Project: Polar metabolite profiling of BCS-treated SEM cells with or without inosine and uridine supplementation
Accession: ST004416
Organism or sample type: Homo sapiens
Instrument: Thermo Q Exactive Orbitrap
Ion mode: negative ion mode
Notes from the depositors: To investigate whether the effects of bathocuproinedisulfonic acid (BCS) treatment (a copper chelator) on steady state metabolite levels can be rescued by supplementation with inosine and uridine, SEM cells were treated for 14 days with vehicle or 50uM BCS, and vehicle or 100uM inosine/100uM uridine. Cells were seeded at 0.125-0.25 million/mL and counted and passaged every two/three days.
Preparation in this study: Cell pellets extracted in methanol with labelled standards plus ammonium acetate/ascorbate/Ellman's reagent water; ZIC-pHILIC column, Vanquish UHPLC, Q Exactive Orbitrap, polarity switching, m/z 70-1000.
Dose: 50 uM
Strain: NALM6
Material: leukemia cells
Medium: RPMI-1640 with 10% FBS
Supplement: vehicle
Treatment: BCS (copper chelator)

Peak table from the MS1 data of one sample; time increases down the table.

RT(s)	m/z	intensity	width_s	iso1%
168	161.047	1.0e5	8	-
169	106.996	2.4e5	16	-
169	135.972	2.1e5	41	-
169	127.005	1.8e5	20	-
169	486.940	1.5e5	9	-
169	212.998	1.4e5	13	-
169	321.001	1.2e5	9	-
170	83.014	1.1e6	9	-
171	461.907	4.9e5	16	-
171	84.009	4.6e5	13	-
171	99.009	3.7e5	47	-
171	365.993	2.4e5	13	-
171	113.026	1.7e5	17	-
171	243.160	1.6e5	6	-
172	430.940	5.7e5	8	-
172	426.985	4.3e5	8	-
172	427.169	3.9e5	7	-
173	152.973	9.3e5	18	-
173	172.099	3.2e5	5	-
173	95.014	3.0e5	13	-
173	84.975	1.8e5	6	-
174	854.887	1.7e6	9	41
174	383.950	8.1e5	12	-
174	256.046	6.6e5	13	-
174	170.011	6.5e5	12	-
174	143.968	3.0e5	9	-
174	98.025	2.6e5	8	-
176	294.960	1.6e6	26	-
176	430.928	1.4e6	26	-
176	378.987	9.9e5	21	-
176	151.965	6.4e5	25	-
176	200.957	5.1e5	13	-
177	274.985	1.5e6	17	-
177	106.737	4.9e5	14	-
177	109.989	2.0e5	9	-
178	707.144	8.0e5	9	-
178	156.967	7.3e5	18	-
178	212.966	5.8e5	13	-
178	365.987	3.1e5	13	-
178	98.991	3.1e5	5	-
